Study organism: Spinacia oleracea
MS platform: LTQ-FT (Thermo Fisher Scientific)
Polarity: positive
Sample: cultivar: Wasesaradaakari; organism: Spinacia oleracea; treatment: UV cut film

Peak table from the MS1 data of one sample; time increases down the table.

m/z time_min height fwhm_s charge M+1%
460.719 49.56 1.0e4 52 - -
425.277 49.56 9.8e3 12 - -
350.117 49.59 1.9e4 39 - -
811.920 49.62 1.9e4 68 - -
614.253 49.65 1.3e4 14 - -
394.889 49.65 8.2e3 28 - -
236.184 49.68 2.1e4 16 - -
311.995 49.68 1.1e4 11 - -
615.406 49.71 1.7e4 29 - -
552.862 49.71 1.4e4 23 - -
502.604 49.71 1.0e4 32 - -
614.287 49.74 1.8e4 23 - -
691.073 49.74 1.8e4 29 - -
541.282 49.74 1.4e4 36 - -
617.421 49.74 9.7e3 27 1 45
789.793 49.77 1.5e4 25 - -
463.132 49.77 1.3e4 11 - -
502.597 49.77 1.1e4 20 - -
460.713 49.77 1.0e4 20 - -
614.295 49.83 1.7e4 9 - -
1105.712 49.83 1.1e4 14 - -
425.285 49.83 1.0e4 9 - -
1176.693 49.86 8.5e3 50 2 80
614.304 49.89 1.3e4 14 - -
691.062 49.92 1.8e4 20 - -
599.411 49.92 1.5e4 36 - -
236.184 49.95 2.4e4 14 - -
789.781 49.95 1.2e4 14 - -
614.267 49.95 9.4e3 16 - -
541.282 49.98 1.3e4 20 - -
394.905 49.98 1.2e4 32 - -
425.281 49.98 1.1e4 13 - -
368.578 49.98 9.1e3 31 - -
614.297 50.01 1.7e4 23 - -
552.866 50.01 1.5e4 20 - -
502.607 50.01 1.1e4 27 - -
691.083 50.04 1.9e4 40 - -
1105.711 50.04 1.2e4 20 - -
460.725 50.04 1.1e4 22 - -
425.289 50.04 1.1e4 32 - -
502.612 50.04 1.1e4 38 - -
394.912 50.04 1.0e4 22 - -
691.101 50.07 1.8e4 11 - -
614.314 50.07 1.6e4 16 - -
394.907 50.10 1.0e4 22 - -
614.306 50.16 2.0e4 22 - -
552.881 50.16 1.8e4 14 - -
789.822 50.16 1.7e4 9 - -
394.917 50.16 1.3e4 20 - -
502.621 50.16 1.2e4 16 - -
425.295 50.16 1.2e4 11 - -
460.731 50.16 1.2e4 14 - -
368.589 50.16 9.3e3 13 - -
460.738 50.19 9.1e3 16 - -
552.872 50.25 1.4e4 43 - -
583.416 50.25 1.1e4 13 1 40
1382.121 50.25 1.1e4 34 - -
1218.781 50.28 9.6e3 161 1 89
789.794 50.34 1.3e4 18 - -
691.072 50.37 1.6e4 14 - -
394.902 50.40 1.1e4 10 - -
425.278 50.40 1.0e4 12 - -
614.284 50.43 1.7e4 16 - -
1382.086 50.43 9.9e3 12 - -
381.036 50.43 9.7e3 105 - -
460.714 50.43 9.3e3 16 - -
1366.849 50.46 9.3e3 17 - -
811.920 50.49 2.4e4 96 - -
789.777 50.49 1.6e4 33 - -
607.267 50.49 1.2e4 56 1 41
740.525 50.52 2.0e4 107 1 47
1105.662 50.52 1.6e4 20 - -
552.843 50.52 1.6e4 13 - -
921.390 50.52 1.2e4 10 - -
502.587 50.52 1.2e4 12 - -
1083.690 50.52 1.2e4 175 1 82
394.889 50.52 1.2e4 13 - -
425.266 50.52 1.2e4 17 - -
460.705 50.52 1.1e4 15 - -
382.030 50.52 9.2e3 17 - -
1121.645 50.52 8.4e3 57 1 93
469.355 50.54 1.4e4 37 1 25
643.589 50.54 1.2e4 8 - -
502.580 50.54 9.3e3 15 - -
1071.860 50.54 9.1e3 12 - -
460.697 50.54 8.5e3 12 - -
666.605 50.54 8.2e3 12 - -
1367.852 50.54 8.2e3 20 1 57
599.411 50.54 8.1e3 15 - -
350.118 50.57 2.5e4 83 - -
609.267 50.57 2.0e4 26 1 37
789.763 50.57 1.5e4 12 - -
394.893 50.57 1.3e4 15 - -
601.427 50.57 1.1e4 12 - -
726.362 50.57 9.0e3 74 - -
618.430 50.57 8.7e3 10 - -
786.603 50.57 8.6e3 28 1 69
378.030 50.57 8.5e3 17 - -
1159.753 50.60 1.1e4 26 1 60
368.566 50.60 9.9e3 12 - -
617.421 50.60 9.7e3 13 - -
729.593 50.60 8.8e3 128 - -
1139.594 50.60 8.6e3 70 1 72
1488.024 50.60 8.4e3 17 - -
702.216 50.63 2.5e4 22 1 43
541.282 50.63 1.1e4 38 - -
1142.661 50.65 1.3e4 224 - -
810.387 50.65 9.5e3 349 - -
789.803 50.68 1.2e4 12 - -
1105.705 50.68 8.7e3 17 - -
614.286 50.71 1.2e4 11 - -
667.178 50.71 1.1e4 19 - -
502.601 50.71 8.1e3 10 - -
425.286 50.71 8.0e3 9 - -
1120.734 50.74 1.1e4 131 - -
799.535 50.77 9.8e3 36 1 57
311.995 50.80 1.0e4 36 - -
552.839 50.83 1.4e4 9 - -
1385.831 50.83 1.1e4 25 1 90
794.580 50.86 2.7e4 36 1 51
615.500 50.86 1.8e4 31 1 43
1253.535 50.86 1.6e4 74 1 70
394.885 50.86 9.1e3 39 - -
460.698 50.86 8.9e3 9 - -
815.509 50.92 8.8e3 28 - -
812.420 50.92 8.2e3 20 - -
777.553 50.95 9.0e3 31 - -
614.276 50.98 1.8e4 12 - -
691.058 50.98 1.7e4 12 - -
1105.675 50.98 1.5e4 39 - -
394.896 50.98 1.2e4 21 - -
541.282 50.98 1.1e4 36 - -
552.848 51.01 1.6e4 21 - -
425.272 51.01 1.1e4 37 - -
236.184 51.04 2.1e4 14 - -
691.076 51.07 1.8e4 8 - -
394.901 51.07 8.9e3 8 - -
618.425 51.07 8.3e3 12 - -
425.277 51.07 8.3e3 10 - -
921.373 51.09 8.2e3 16 - -
601.427 51.12 2.0e4 13 1 38
635.432 51.12 9.5e3 11 1 47
599.412 51.12 8.3e3 19 - -
617.422 51.15 1.5e4 16 - -
618.431 51.15 1.3e4 10 - -
691.038 51.17 1.5e4 15 - -
460.711 51.17 1.1e4 18 - -
614.269 51.20 2.6e4 16 - -
236.184 51.20 2.5e4 33 - -
552.844 51.20 2.3e4 13 - -
789.769 51.20 2.1e4 11 - -
394.892 51.20 1.9e4 25 - -
502.587 51.20 1.7e4 10 - -
425.268 51.20 1.7e4 20 - -
460.705 51.20 1.4e4 13 - -
368.566 51.20 1.1e4 5 - -
381.036 51.20 8.4e3 10 - -
691.050 51.23 2.8e4 8 - -
614.260 51.25 1.9e4 21 - -
460.699 51.25 1.3e4 14 - -
610.303 51.28 2.8e4 24 - -
841.468 51.28 2.7e4 24 1 59
629.275 51.31 1.1e4 21 - -
398.233 51.33 2.4e4 13 1 37
655.278 51.33 2.4e4 18 1 45
614.294 51.33 2.1e4 15 - -
1004.522 51.33 2.1e4 8 1 74
789.802 51.33 2.0e4 16 - -
921.432 51.33 1.6e4 16 - -
368.582 51.33 9.3e3 26 - -
614.306 51.36 2.5e4 15 - -
552.875 51.36 2.1e4 10 - -
789.821 51.36 2.0e4 12 - -
691.111 51.36 1.7e4 13 - -
425.291 51.36 1.6e4 8 - -
460.731 51.36 1.4e4 16 - -
639.283 51.36 1.4e4 19 1 51
1213.512 51.36 8.9e3 13 1 74
1200.770 51.36 8.7e3 8 - -
394.913 51.39 1.4e4 18 - -
1102.643 51.39 1.3e4 35 1 97
732.568 51.39 1.3e4 16 1 46
1191.742 51.39 1.1e4 18 1 98
368.586 51.39 9.6e3 16 - -
425.295 51.39 8.9e3 13 - -
1105.714 51.42 1.6e4 15 - -
394.908 51.42 1.6e4 21 - -
280.264 51.42 8.3e3 10 - -
691.077 51.44 2.5e4 19 - -
880.732 51.44 2.2e4 35 1 37
394.904 51.44 1.3e4 16 - -
552.867 51.47 2.0e4 21 - -
460.724 51.47 1.6e4 21 - -
502.608 51.47 1.5e4 19 - -
425.283 51.47 1.4e4 18 - -
1103.143 51.47 1.4e4 35 1 42
1195.736 51.47 9.2e3 34 - -
614.273 51.50 2.6e4 6 - -
502.589 51.50 1.6e4 21 - -
425.269 51.50 1.5e4 20 - -
368.568 51.50 1.0e4 9 - -
381.036 51.50 9.7e3 26 - -
741.528 51.50 9.0e3 19 - -
691.062 51.52 2.6e4 17 - -
619.438 51.52 2.4e4 19 - -
1124.626 51.52 1.7e4 250 - -
567.442 51.52 1.6e4 22 - -
1382.083 51.52 1.4e4 25 - -
311.995 51.55 1.3e4 14 - -
1192.016 51.55 1.1e4 30 1 102
881.736 51.55 8.2e3 17 - -
614.283 51.57 2.2e4 12 - -
552.854 51.57 2.0e4 14 - -
789.785 51.57 1.9e4 17 - -
617.422 51.57 1.8e4 17 1 32
502.597 51.57 1.5e4 19 - -
425.276 51.57 1.2e4 11 - -
460.716 51.57 1.1e4 16 - -
394.900 51.60 1.4e4 24 - -
921.409 51.60 1.3e4 25 - -
601.427 51.62 2.6e4 16 1 43
586.456 51.62 1.8e4 33 1 30
734.562 51.62 8.5e3 45 - -
1193.729 51.65 2.6e4 32 1 71
691.049 51.65 1.6e4 8 - -
614.268 51.65 1.5e4 8 - -
898.557 51.65 1.4e4 13 1 49
552.837 51.65 1.3e4 5 - -
618.430 51.65 1.2e4 17 - -
789.763 51.65 1.2e4 13 - -
394.887 51.65 1.1e4 6 - -
460.699 51.65 9.8e3 11 - -
1105.681 51.70 1.6e4 25 - -
460.729 51.73 8.6e3 13 - -
614.315 51.76 1.6e4 5 - -
541.282 51.76 1.2e4 21 - -
614.306 51.76 1.1e4 10 - -
311.995 51.81 1.4e4 11 - -
552.856 51.87 1.5e4 17 - -
757.527 51.87 1.5e4 20 1 55
614.273 51.89 1.8e4 15 - -
775.538 51.89 1.7e4 17 1 64
1383.814 51.89 9.4e3 18 1 92
236.184 51.95 2.8e4 10 - -
552.837 51.95 1.3e4 14 - -
1382.056 51.95 1.1e4 22 - -
394.887 51.95 1.0e4 16 - -
797.520 51.95 9.7e3 20 1 47
425.262 51.95 8.6e3 16 - -
691.041 51.98 1.7e4 14 - -
614.261 51.98 1.5e4 15 - -
896.774 51.98 1.4e4 148 - -
311.995 51.98 1.3e4 14 - -
460.700 51.98 1.1e4 15 - -
502.581 51.98 1.1e4 17 - -
691.053 52.00 1.9e4 19 - -
1105.667 52.00 1.5e4 27 - -
394.891 52.00 1.3e4 16 - -
460.707 52.00 1.1e4 14 - -
368.565 52.00 8.4e3 48 - -
236.184 52.06 2.7e4 37 1 8
350.117 52.09 1.9e4 11 - -
1253.535 52.09 1.2e4 79 1 70
614.283 52.15 1.5e4 7 - -
541.283 52.21 1.3e4 11 - -
502.587 52.21 1.1e4 9 - -
614.249 52.24 1.4e4 16 - -
691.029 52.24 1.4e4 16 - -
1071.613 52.24 1.1e4 26 - -
469.355 52.27 9.1e3 41 1 25
236.184 52.30 2.7e4 9 - -
1088.641 52.30 2.3e4 28 1 71
585.453 52.30 1.4e4 28 1 43
691.039 52.33 1.5e4 21 - -
789.757 52.33 1.3e4 24 - -
607.267 52.33 9.7e3 42 - -
394.883 52.33 8.7e3 28 - -
1072.615 52.33 8.2e3 19 1 40
811.921 52.35 2.1e4 181 - -
921.368 52.35 9.2e3 16 - -
612.210 52.35 8.4e3 38 - -
1093.596 52.38 1.2e4 28 1 57
1134.749 52.38 9.8e3 50 - -
502.575 52.38 9.0e3 25 - -
541.282 52.38 8.8e3 38 3 51
236.184 52.44 2.6e4 9 - -
1488.025 52.44 1.0e4 100 - -
381.036 52.44 9.9e3 55 - -
394.891 52.50 9.4e3 63 - -
401.284 52.50 9.4e3 12 1 26
236.184 52.56 2.6e4 7 - -
1489.028 52.56 9.3e3 111 - -
1382.110 52.59 9.1e3 9 - -
691.070 52.61 1.6e4 14 - -
614.287 52.61 1.6e4 16 - -
552.859 52.61 1.4e4 10 - -
789.792 52.61 1.3e4 14 - -
425.276 52.61 1.1e4 16 - -
614.274 52.65 1.6e4 24 - -
691.056 52.65 1.6e4 22 - -
789.778 52.65 1.4e4 12 - -
552.851 52.65 1.3e4 9 - -
1382.079 52.65 1.1e4 17 - -
502.597 52.68 1.1e4 7 - -
394.901 52.68 9.6e3 17 - -
732.567 52.68 9.0e3 21 1 38
425.278 52.68 8.9e3 9 - -
601.427 52.70 1.6e4 20 1 42
350.117 52.70 1.6e4 12 - -
554.177 52.70 1.4e4 10 - -
541.283 52.70 8.5e3 22 - -
583.416 52.73 1.1e4 12 1 55
1123.622 52.79 2.4e4 270 - -
614.251 52.79 1.7e4 8 - -
552.825 52.79 1.5e4 8 - -
956.634 52.79 1.2e4 21 1 59
610.213 52.79 1.0e4 78 - -
502.573 52.79 1.0e4 46 - -
585.432 52.79 9.4e3 24 - -
615.500 52.79 8.0e3 22 1 52
460.694 52.81 8.7e3 14 - -
552.833 52.84 1.3e4 21 - -
583.416 52.84 1.0e4 17 1 35
350.118 52.87 1.5e4 88 - -
614.271 52.87 1.4e4 12 - -
469.355 52.87 1.0e4 47 - -
1382.047 52.87 9.2e3 17 - -
879.747 52.87 8.3e3 69 - -
552.841 52.90 1.5e4 20 - -
502.581 52.90 9.6e3 28 - -
1039.493 52.90 9.4e3 35 - -
921.390 52.93 9.9e3 19 - -
614.280 52.96 1.5e4 10 - -
1271.732 52.96 1.4e4 32 1 73
797.520 52.96 8.9e3 18 - -
806.580 52.96 8.1e3 14 - -
792.565 52.99 2.7e4 16 1 40
1038.490 52.99 1.5e4 46 - -
1040.486 52.99 1.4e4 51 1 75
394.885 53.02 1.2e4 24 - -
425.255 53.02 1.1e4 11 - -
750.524 53.02 9.4e3 44 1 54
921.403 53.11 9.3e3 22 - -
502.592 53.11 8.7e3 23 - -
789.780 53.14 1.1e4 14 - -
764.540 53.14 9.3e3 32 1 52
460.712 53.14 8.0e3 34 - -
308.001 53.20 2.9e4 23 - -
691.058 53.23 1.5e4 30 - -
614.277 53.23 1.3e4 9 - -
311.995 53.23 1.1e4 21 - -
425.267 53.23 8.8e3 11 - -
236.184 53.26 2.3e4 20 - -
921.376 53.32 9.1e3 25 - -
460.697 53.32 8.3e3 10 - -
599.396 53.35 1.4e4 16 1 47
394.880 53.35 8.7e3 7 - -
1225.700 53.37 1.6e4 16 1 78
502.597 53.37 8.7e3 23 - -
639.403 53.37 8.4e3 21 1 44
394.896 53.37 8.3e3 25 - -
425.272 53.37 8.1e3 21 - -
552.847 53.40 1.1e4 9 - -
587.469 53.40 9.4e3 21 - -
1382.066 53.40 8.1e3 13 - -
789.770 53.43 1.2e4 27 - -
787.478 53.43 8.5e3 18 1 58
236.184 53.46 2.5e4 34 - -
789.754 53.46 1.3e4 11 - -
771.504 53.46 1.2e4 20 1 65
311.995 53.46 9.0e3 27 - -
766.548 53.49 2.8e4 18 1 44
1357.799 53.49 1.1e4 18 1 76
1105.637 53.49 9.2e3 16 - -
789.780 53.55 1.0e4 25 - -
614.288 53.58 1.3e4 25 - -
614.301 53.68 1.1e4 9 - -
614.281 53.77 9.7e3 7 - -
552.839 53.83 1.2e4 9 - -
460.701 53.83 8.2e3 22 - -
925.273 53.83 8.1e3 33 - -
541.282 53.83 8.1e3 27 - -
789.764 53.86 1.2e4 44 - -
394.885 53.86 8.2e3 20 - -
502.584 53.86 8.1e3 23 - -
691.029 53.89 1.3e4 7 - -
614.255 53.89 1.3e4 13 - -
552.829 53.89 1.1e4 13 - -
789.744 53.89 1.0e4 7 - -
924.273 53.95 1.1e4 36 - -
394.874 53.95 1.0e4 11 - -
425.248 53.95 9.2e3 13 - -
460.684 53.95 8.9e3 11 - -
1105.622 53.95 8.4e3 11 - -
311.995 53.98 9.2e3 22 - -
614.264 54.00 1.4e4 25 - -
502.579 54.00 8.7e3 20 - -
565.405 54.07 1.7e4 16 1 42
614.273 54.07 1.3e4 24 - -
1111.128 54.07 8.1e3 38 - -
